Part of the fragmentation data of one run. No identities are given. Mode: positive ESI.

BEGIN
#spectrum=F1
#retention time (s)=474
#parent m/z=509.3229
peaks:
89.0619: 5
133.0870: 3
135.0905: 3
169.1961: 5
177.1131: 3
184.8960: 4
188.0987: 3
227.1006: 2
232.1288: 4
240.1698: 3
280.1513: 3
283.2729: 3
302.7905: 3
303.1640: 4
305.2166: 3
316.7589: 3
318.1903: 3
375.2025: 3
387.3821: 3
389.1266: 4
411.3496: 2
427.1861: 3
428.1140: 3
437.2308: 3
443.3282: 4
464.4189: 3
474.8141: 4
506.3480: 6
507.3636: 8
509.3205: 100
END

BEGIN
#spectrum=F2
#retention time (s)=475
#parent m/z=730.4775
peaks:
80.0538: 1
87.0444: 1
89.0603: 3
102.0694: 1
117.0835: 1
133.0843: 2
177.1157: 4
199.1256: 1
221.1388: 1
265.1695: 1
276.1524: 1
312.3018: 1
353.2121: 1
514.1282: 1
593.8488: 1
604.3571: 1
609.4224: 1
684.5563: 1
693.9895: 1
697.9739: 1
719.4753: 2
719.9780: 1
720.1773: 1
728.0002: 6
728.4989: 7
728.7983: 1
730.4764: 100
END

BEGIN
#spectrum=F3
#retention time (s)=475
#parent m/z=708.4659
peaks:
87.0483: 1
89.0614: 4
127.1529: 1
133.0855: 3
144.0785: 2
155.0983: 3
162.9053: 1
168.1084: 1
177.1143: 4
199.1229: 1
208.1254: 1
221.1395: 1
265.1635: 4
298.1675: 1
298.6763: 1
334.0622: 1
336.2770: 1
353.2143: 1
409.3390: 1
505.3297: 1
582.3618: 2
595.2335: 1
684.1461: 1
697.4790: 1
697.9622: 1
704.4944: 5
705.5045: 5
705.9883: 7
706.4890: 7
706.6654: 1
708.4629: 100
END

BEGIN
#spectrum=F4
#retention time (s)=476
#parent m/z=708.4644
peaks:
89.0587: 3
124.0819: 1
125.1315: 1
133.0872: 4
144.0793: 1
155.1781: 1
177.1133: 1
199.1277: 1
212.1360: 1
219.1394: 1
221.1440: 1
243.1517: 1
244.1585: 1
265.1644: 1
283.1820: 1
325.2662: 1
341.3394: 1
369.3005: 1
441.2671: 1
582.8667: 1
697.4771: 1
697.9679: 1
698.4780: 1
704.5015: 2
705.4209: 1
705.5048: 4
705.9800: 8
706.4879: 5
706.6125: 1
708.4639: 100
END

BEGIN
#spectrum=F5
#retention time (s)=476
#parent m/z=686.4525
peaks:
85.1006: 1
89.0562: 1
131.0728: 1
133.0846: 3
168.1067: 1
175.0976: 1
177.1109: 1
197.0763: 1
199.0936: 1
199.1282: 2
212.1337: 1
221.1460: 2
223.0411: 1
243.1561: 1
283.1738: 1
287.1789: 1
312.3072: 1
319.3122: 1
325.2613: 1
371.2308: 1
386.3850: 1
401.2136: 1
495.1965: 1
496.8639: 1
505.3633: 1
519.3763: 1
552.2979: 1
611.8032: 1
626.3273: 1
627.2156: 1
683.4237: 1
683.9734: 5
684.4709: 4
686.4521: 100
END

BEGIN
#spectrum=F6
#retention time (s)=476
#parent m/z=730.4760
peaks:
87.0415: 1
89.0607: 2
126.1313: 1
133.0857: 3
166.0852: 2
168.1092: 1
173.0785: 1
176.9991: 1
177.1142: 3
199.1284: 1
221.1397: 2
222.1427: 1
232.1298: 1
243.1505: 1
261.1223: 1
265.1614: 1
329.1888: 1
379.1726: 1
380.2776: 1
421.2572: 1
455.3440: 1
553.6982: 1
629.5467: 1
653.4528: 1
657.2751: 1
664.4335: 1
686.4479: 1
697.4651: 1
697.9782: 1
719.4902: 1
721.4808: 1
728.0040: 6
728.2625: 1
728.5039: 7
730.4760: 100
END

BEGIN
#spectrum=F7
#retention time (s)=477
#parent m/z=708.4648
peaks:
89.0547: 1
102.0713: 2
107.0689: 1
117.0925: 1
124.0793: 1
133.0869: 3
155.0989: 1
177.1115: 2
184.8850: 1
199.1247: 1
208.9690: 1
221.1292: 1
240.1755: 1
309.1886: 1
314.7471: 1
331.1623: 1
333.1893: 1
342.3427: 1
419.2146: 1
425.2436: 1
451.2181: 1
566.2731: 1
664.9306: 1
696.0478: 1
697.9712: 1
704.5051: 2
705.5007: 3
705.9832: 5
706.4833: 8
708.4631: 100
END

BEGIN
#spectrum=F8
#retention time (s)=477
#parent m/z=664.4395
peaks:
89.0602: 3
111.0729: 1
111.1129: 1
124.0810: 1
133.0850: 2
177.1114: 3
179.1185: 1
184.0776: 1
221.1381: 1
265.1617: 1
276.1593: 2
341.3318: 1
353.2122: 2
569.2255: 1
583.1824: 1
622.1288: 1
631.2558: 1
641.4106: 1
651.8939: 1
653.3718: 1
653.4434: 2
660.4746: 2
661.4826: 4
661.9583: 5
662.4584: 2
662.9050: 1
664.4375: 100
END

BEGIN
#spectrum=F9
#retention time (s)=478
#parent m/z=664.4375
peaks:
89.0587: 1
133.0831: 2
177.1119: 3
188.0981: 1
199.1259: 1
221.1398: 2
243.1519: 2
253.2869: 1
254.1440: 1
265.1656: 1
287.1798: 1
341.3489: 1
385.3740: 1
653.4496: 1
653.9751: 1
660.4736: 1
661.4180: 1
661.4727: 3
661.9614: 6
662.4597: 4
662.5397: 1
664.4374: 100
END

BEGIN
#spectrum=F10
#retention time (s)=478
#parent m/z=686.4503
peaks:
89.0600: 2
102.0649: 1
124.0825: 1
132.0673: 1
133.0868: 2
166.0935: 1
177.1115: 3
199.1239: 2
221.1405: 1
222.1301: 1
231.1254: 1
276.1547: 1
283.1771: 1
285.1179: 1
287.1747: 1
323.2724: 1
325.2664: 1
358.2792: 1
402.3025: 1
403.3022: 1
413.2211: 1
626.5781: 1
629.8452: 1
642.3944: 1
643.3240: 1
653.9553: 1
669.4595: 1
675.4680: 1
675.9554: 1
683.9713: 7
684.3909: 1
684.4709: 3
686.4499: 100
END

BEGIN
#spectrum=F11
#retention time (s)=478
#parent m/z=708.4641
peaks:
85.0948: 1
89.0612: 2
133.0842: 5
155.0997: 1
177.1142: 3
210.1125: 1
267.2620: 2
287.1449: 1
309.1867: 1
340.8141: 1
341.3466: 1
424.3506: 2
441.3278: 1
469.3368: 1
499.3636: 2
541.4155: 1
551.2028: 1
551.2873: 1
571.3315: 2
620.9061: 1
628.3816: 1
639.3464: 1
642.9459: 2
649.5219: 1
664.4237: 1
664.9397: 1
675.9626: 2
676.4332: 1
697.4725: 3
697.9656: 2
704.5021: 2
705.5093: 3
705.9893: 8
706.4890: 6
706.5353: 2
708.4627: 100
END

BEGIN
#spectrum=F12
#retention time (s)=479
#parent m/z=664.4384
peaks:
80.0568: 1
85.1044: 1
89.0594: 2
102.0642: 1
113.1344: 1
125.1370: 1
133.0901: 2
134.0899: 1
177.1105: 3
199.1174: 1
221.1391: 2
243.1538: 1
283.1746: 1
380.7812: 1
393.7502: 1
529.3755: 1
547.8655: 1
551.3096: 1
628.3477: 1
629.0042: 1
631.9386: 1
632.4495: 1
653.4393: 1
653.9471: 1
654.4376: 1
660.4706: 1
661.4879: 3
661.5787: 1
661.9534: 3
662.4617: 5
664.4371: 100
END

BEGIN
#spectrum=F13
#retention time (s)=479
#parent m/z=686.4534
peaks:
133.0783: 2
144.0764: 1
155.0997: 2
168.1034: 1
177.0912: 1
177.1122: 3
193.0723: 1
210.1132: 1
221.1361: 4
242.0302: 1
243.1548: 1
287.1388: 2
328.2148: 1
347.1643: 1
353.7222: 1
377.2110: 2
386.3597: 1
427.4032: 1
560.3519: 1
571.3399: 1
571.9570: 1
595.0901: 1
617.4601: 1
642.9742: 1
643.4517: 1
674.9185: 1
683.9590: 4
684.0251: 1
684.4669: 4
684.5335: 1
686.4517: 100
END

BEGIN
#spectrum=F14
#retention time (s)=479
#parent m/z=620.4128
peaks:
89.0598: 2
133.0853: 5
177.1099: 6
185.9496: 2
204.9741: 2
221.1374: 3
243.1535: 3
243.9400: 3
245.9340: 5
246.9202: 3
247.9350: 3
248.9162: 2
265.1629: 2
269.9361: 4
274.9365: 2
287.9446: 2
288.9363: 2
289.9456: 4
291.9346: 2
311.9504: 2
331.9533: 6
349.9717: 2
352.9424: 3
393.9694: 5
411.9804: 2
413.9790: 5
455.9872: 4
475.9941: 6
477.9859: 4
540.0059: 12
541.0137: 2
558.0118: 5
617.4447: 2
617.9389: 4
618.4515: 2
620.4111: 100
END

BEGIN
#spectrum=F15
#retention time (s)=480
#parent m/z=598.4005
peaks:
89.0604: 7
99.1131: 1
111.0710: 1
124.0787: 2
127.1491: 1
133.0857: 3
146.0908: 1
155.0990: 3
177.1095: 2
178.1127: 1
199.1182: 2
221.1386: 3
232.1337: 1
243.1535: 2
243.1899: 1
253.2950: 2
254.1439: 1
320.1792: 1
334.2744: 1
342.3523: 1
353.2153: 1
407.3281: 1
447.4656: 1
472.7884: 1
481.2634: 1
495.2026: 1
587.4065: 1
589.5388: 1
595.9301: 1
595.9779: 1
596.4244: 1
598.3986: 100
END

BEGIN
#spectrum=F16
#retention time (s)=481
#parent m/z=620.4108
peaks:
89.0594: 3
133.0850: 2
177.1135: 2
182.9733: 2
229.9229: 2
243.9408: 4
245.9355: 5
246.9213: 3
247.9305: 4
248.9179: 2
248.9828: 2
265.9433: 3
267.9436: 2
269.9380: 3
287.9464: 5
289.9436: 2
290.9263: 4
291.9410: 2
309.9516: 2
311.9535: 2
329.9621: 2
331.9541: 4
349.9568: 2
351.9603: 4
393.9704: 3
395.9686: 2
413.9774: 4
415.9732: 2
455.9871: 4
475.9888: 4
477.9855: 7
540.0059: 16
558.0181: 4
617.9368: 4
618.4293: 2
620.4114: 100
END

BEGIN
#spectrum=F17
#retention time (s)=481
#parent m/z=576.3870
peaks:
89.0581: 7
124.0801: 3
133.0854: 6
141.1563: 2
144.0758: 2
146.0925: 1
155.0962: 2
157.0965: 1
160.1061: 1
175.0942: 1
177.1127: 4
183.2036: 1
188.0883: 1
199.1244: 3
210.1163: 2
221.1525: 2
243.1653: 1
254.2871: 1
265.1750: 3
283.1724: 1
306.1403: 1
314.2514: 2
341.3460: 1
385.3685: 1
417.2386: 1
439.2470: 1
520.4992: 1
565.3976: 1
565.9420: 1
566.3977: 1
566.8650: 1
573.4297: 3
573.9089: 3
574.4032: 2
574.7900: 1
576.3846: 100
END

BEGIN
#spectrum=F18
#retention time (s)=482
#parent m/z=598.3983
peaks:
89.0592: 2
133.0844: 2
169.1967: 1
177.1112: 2
199.1230: 2
210.1191: 1
221.1369: 1
243.1509: 1
336.7568: 1
461.2679: 1
565.3942: 1
587.4128: 1
587.9138: 1
595.9249: 1
596.4235: 3
598.3978: 100
END

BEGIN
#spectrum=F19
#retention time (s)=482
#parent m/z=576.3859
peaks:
80.0508: 1
85.1029: 1
89.0603: 5
127.1542: 1
133.0863: 2
155.0999: 1
177.1126: 3
188.1081: 1
199.1231: 2
221.1370: 1
243.1460: 1
250.1825: 1
265.1685: 1
276.1643: 1
303.2664: 1
309.1729: 1
341.0111: 1
346.3461: 1
358.2798: 1
377.2070: 1
405.1833: 1
439.2218: 1
439.2552: 1
439.7530: 1
442.2702: 1
450.2688: 1
460.5503: 1
463.2601: 1
510.1017: 1
514.4219: 1
545.0328: 1
566.3965: 1
569.2466: 1
573.4349: 1
574.4080: 1
576.3853: 100
END

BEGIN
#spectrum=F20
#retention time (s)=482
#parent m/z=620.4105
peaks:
125.9930: 2
177.1118: 2
185.9488: 2
204.9759: 2
212.9115: 3
241.9445: 3
243.9439: 3
245.9340: 4
246.9212: 7
247.9366: 4
267.9397: 4
269.9342: 5
285.9570: 2
287.9479: 7
289.9426: 5
290.9251: 2
309.9562: 3
311.9449: 5
329.9688: 3
331.9520: 4
349.9634: 3
351.9598: 4
353.9525: 3
393.9693: 8
413.9778: 7
415.9693: 3
455.9822: 4
475.9938: 4
477.9905: 7
540.0040: 20
541.0073: 2
558.0140: 3
617.4488: 2
617.9188: 3
618.4399: 2
620.4122: 100
END

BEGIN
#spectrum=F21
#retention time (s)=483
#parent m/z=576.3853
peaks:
89.0599: 3
133.0847: 2
177.1118: 3
188.1008: 1
190.1175: 1
199.1238: 1
210.1110: 1
221.1337: 2
232.1257: 1
243.1517: 1
254.1424: 1
298.1730: 1
358.7705: 1
377.2214: 1
417.2369: 1
439.2498: 1
439.7541: 1
440.2961: 1
565.3960: 2
565.9064: 1
566.4059: 1
570.3300: 1
573.9092: 2
574.4067: 1
576.3843: 100
END

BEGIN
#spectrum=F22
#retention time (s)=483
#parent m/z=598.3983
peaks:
80.0565: 1
85.1046: 1
89.0612: 1
133.0874: 3
146.0897: 1
155.1022: 1
155.1869: 1
164.1014: 1
177.1093: 1
199.1260: 2
210.1198: 1
221.1356: 1
254.1370: 1
309.6912: 1
348.8214: 1
369.9701: 1
421.2355: 1
461.2696: 1
554.4564: 1
573.1087: 1
587.4114: 3
595.2689: 1
595.9194: 2
596.4251: 2
598.3986: 100
END

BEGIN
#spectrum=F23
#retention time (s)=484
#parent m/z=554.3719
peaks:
89.0615: 1
117.0971: 1
125.1325: 1
133.0867: 3
134.0904: 1
146.0928: 1
155.1011: 1
166.0901: 1
177.1132: 4
199.1243: 1
221.1404: 1
232.1267: 1
253.2908: 1
298.1675: 1
313.2627: 1
341.3380: 1
385.3630: 1
417.2442: 1
459.2830: 1
543.3688: 1
543.8917: 2
544.8929: 1
551.3320: 1
551.3875: 1
551.8978: 2
552.3950: 1
552.6473: 1
554.3717: 100
END

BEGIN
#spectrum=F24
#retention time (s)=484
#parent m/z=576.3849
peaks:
80.0564: 1
89.0583: 4
127.1488: 1
133.0842: 6
155.0977: 2
169.1964: 1
175.1035: 1
177.1114: 3
210.1171: 1
221.1337: 2
254.1546: 1
296.1200: 1
309.1959: 1
331.9622: 1
336.2547: 1
386.4113: 1
435.0620: 1
439.7724: 1
447.3207: 1
450.2628: 1
497.4318: 1
524.3055: 1
525.2881: 1
544.1705: 1
554.3726: 1
563.3255: 1
565.3958: 2
566.3911: 1
572.2366: 1
572.8301: 1
573.4015: 1
573.9033: 2
574.4169: 2
576.3854: 100
END

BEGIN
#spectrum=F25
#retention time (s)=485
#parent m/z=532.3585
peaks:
80.0447: 1
83.0865: 1
85.1026: 1
88.0452: 1
89.0588: 5
97.1008: 1
102.0700: 1
107.9635: 1
117.0939: 1
133.0847: 2
134.0868: 1
141.1560: 1
144.0849: 1
146.0948: 1
155.0905: 1
168.1058: 1
177.1163: 4
188.0962: 1
218.9190: 1
221.1396: 3
253.2901: 1
265.1605: 1
276.1562: 1
372.7256: 1
396.3795: 1
405.0447: 1
406.2545: 1
510.6114: 1
517.3543: 1
521.3632: 2
525.3171: 1
529.4083: 1
529.8732: 2
530.1628: 1
530.3865: 2
532.3596: 100
END

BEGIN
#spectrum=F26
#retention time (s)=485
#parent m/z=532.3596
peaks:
89.0582: 3
98.1053: 1
102.0660: 1
117.0586: 2
127.1495: 1
141.1633: 1
155.0989: 1
171.1052: 1
173.1053: 1
177.1090: 2
199.1224: 1
254.1394: 2
265.1665: 2
307.1771: 1
333.0161: 1
336.1000: 1
358.7733: 1
363.8041: 1
390.3289: 1
427.2973: 1
479.6533: 1
513.3542: 1
518.4572: 1
521.3685: 1
526.0584: 1
532.3580: 100
END

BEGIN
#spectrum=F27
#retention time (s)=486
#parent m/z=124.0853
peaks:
83.0556: 5
124.0867: 100
END

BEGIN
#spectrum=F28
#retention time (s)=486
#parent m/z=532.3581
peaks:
82.9439: 1
87.0473: 1
107.0750: 2
111.1187: 1
123.0816: 1
133.0822: 2
137.1340: 1
140.1036: 1
155.1009: 1
163.0258: 1
165.1240: 1
166.0903: 1
177.1119: 1
186.1207: 1
190.9364: 1
196.8639: 1
199.1257: 2
217.0020: 1
232.1321: 2
254.1384: 1
276.1569: 2
341.3328: 1
342.7618: 1
384.2375: 1
433.0774: 1
442.3455: 1
448.2163: 1
481.2861: 1
504.3189: 1
511.3940: 1
521.3751: 1
523.5374: 1
529.3062: 1
529.8577: 1
530.3369: 2
532.3591: 100
END

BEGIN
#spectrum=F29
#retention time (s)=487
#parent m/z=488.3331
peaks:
89.0581: 6
90.0645: 3
133.0882: 8
155.0968: 9
165.1231: 2
166.0926: 4
169.2020: 4
190.1285: 4
190.9024: 3
236.9842: 2
252.9815: 4
265.1663: 4
279.1008: 3
309.2422: 3
321.2372: 3
351.1911: 4
356.2339: 3
400.2075: 4
470.0282: 3
477.8619: 5
481.2377: 2
488.3300: 100
END

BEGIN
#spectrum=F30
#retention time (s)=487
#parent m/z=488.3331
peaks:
87.0445: 2
124.0807: 11
133.0851: 6
135.0286: 2
155.0974: 3
174.0842: 3
175.1030: 6
177.1141: 9
181.1901: 2
183.2129: 2
185.0456: 3
197.1330: 5
199.1216: 3
218.9330: 3
221.0941: 2
221.1356: 5
236.1189: 2
239.1114: 2
265.1731: 4
284.1951: 3
309.1985: 2
351.2020: 3
362.2307: 3
372.2273: 2
415.2583: 2
436.1548: 3
441.2994: 2
464.0402: 3
469.0862: 2
483.9101: 2
488.3302: 100
END

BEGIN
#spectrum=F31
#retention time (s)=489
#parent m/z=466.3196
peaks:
135.0467: 4
176.8052: 5
197.1524: 7
232.1356: 9
242.8075: 5
263.2362: 6
283.1763: 5
302.7914: 5
307.6714: 6
318.0797: 4
327.1884: 5
337.9820: 5
445.3581: 5
447.3473: 5
466.3182: 100
END

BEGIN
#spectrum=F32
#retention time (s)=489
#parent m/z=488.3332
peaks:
87.9768: 3
89.0587: 8
124.0761: 5
131.0698: 3
144.0774: 4
146.0950: 5
177.1112: 8
200.8620: 3
233.1180: 7
235.1240: 3
265.1688: 3
329.1616: 3
351.1809: 6
377.1801: 4
422.2444: 3
448.7914: 4
488.3327: 100
END

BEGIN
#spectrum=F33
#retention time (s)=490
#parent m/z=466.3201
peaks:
89.0569: 16
118.9683: 8
133.0849: 11
135.0024: 6
160.9024: 11
183.0616: 7
199.1264: 13
268.8682: 9
284.8592: 12
285.8151: 6
310.3052: 11
323.1554: 7
327.1944: 12
330.1827: 6
340.0778: 7
397.2962: 5
423.3283: 5
425.0085: 7
431.8151: 8
440.8615: 8
449.2368: 7
459.2794: 7
464.3211: 9
466.3164: 100
END

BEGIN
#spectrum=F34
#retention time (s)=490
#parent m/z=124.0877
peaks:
83.0602: 6
115.6959: 4
124.0866: 100
END

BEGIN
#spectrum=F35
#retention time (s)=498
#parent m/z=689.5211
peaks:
210.1217: 2
226.9563: 3
228.0263: 2
233.2273: 2
234.1775: 3
284.8145: 2
311.1317: 1
333.2100: 2
345.7645: 2
391.7780: 2
451.3727: 2
479.0315: 2
489.3909: 3
495.3019: 2
518.3896: 3
519.2551: 1
548.6356: 2
570.7540: 2
626.6929: 2
653.1393: 2
686.4429: 3
689.5177: 100
END

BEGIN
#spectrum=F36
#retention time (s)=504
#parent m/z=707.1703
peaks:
90.9767: 4
128.0812: 5
155.1415: 5
177.1117: 5
180.9559: 4
203.0428: 5
211.0892: 5
217.1033: 5
225.0413: 6
226.0502: 6
240.0992: 4
268.9843: 6
286.0049: 5
289.1845: 4
342.0203: 3
354.2511: 3
355.0707: 4
357.0723: 4
371.0994: 4
374.0915: 8
397.0206: 5
403.0925: 4
407.9088: 4
429.0706: 5
431.0681: 3
512.2507: 4
537.6940: 5
564.9792: 6
614.4752: 4
648.0824: 6
687.8333: 4
691.5712: 4
703.4986: 5
705.4082: 4
705.4902: 4
707.1682: 100
END

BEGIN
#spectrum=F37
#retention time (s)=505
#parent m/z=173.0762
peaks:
130.0631: 11
145.0654: 7
173.0789: 100
END

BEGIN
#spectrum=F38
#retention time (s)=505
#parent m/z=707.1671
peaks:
133.0970: 4
162.9075: 3
223.0693: 2
255.2292: 3
265.1541: 3
281.0538: 7
287.0060: 6
297.0780: 2
298.0869: 3
299.0489: 5
306.0303: 3
357.0553: 3
358.0819: 2
371.0878: 3
429.0847: 4
447.1186: 4
474.8203: 4
480.8493: 4
537.0288: 3
537.3984: 2
566.4193: 3
568.9916: 3
606.4918: 3
641.1604: 2
703.5187: 5
705.5131: 3
707.1716: 100
END

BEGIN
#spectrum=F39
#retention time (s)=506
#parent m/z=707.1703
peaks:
108.0874: 8
149.0414: 4
167.0327: 3
184.8710: 4
199.0633: 4
203.0577: 4
215.9890: 4
240.8834: 3
261.0918: 5
269.9715: 5
285.0081: 4
286.0164: 4
300.0636: 5
301.0858: 4
356.0623: 4
357.2665: 5
359.0398: 5
370.7957: 3
371.0888: 4
373.0949: 3
387.6760: 5
404.0696: 3
461.2364: 5
463.2702: 4
480.7484: 4
483.2478: 5
506.6613: 6
641.9706: 3
670.6916: 4
694.4511: 4
703.3614: 5
703.4437: 5
703.5685: 3
704.4932: 5
704.5540: 3
707.1736: 100
END

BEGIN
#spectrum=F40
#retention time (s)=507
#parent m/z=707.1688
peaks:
165.0895: 3
167.0540: 3
191.1348: 5
191.9022: 5
203.9007: 5
226.0343: 4
227.0251: 3
230.9693: 6
287.2756: 3
343.0217: 4
344.1101: 4
358.0803: 3
370.9007: 3
372.1030: 9
430.0947: 7
437.3542: 5
479.0029: 4
482.7278: 4
504.6574: 3
505.1059: 3
519.0187: 4
531.9548: 3
532.9974: 3
550.9777: 4
610.5692: 4
617.8599: 4
622.2856: 5
652.0669: 3
662.3990: 4
689.5693: 3
693.6533: 3
703.5107: 6
707.1642: 100
END
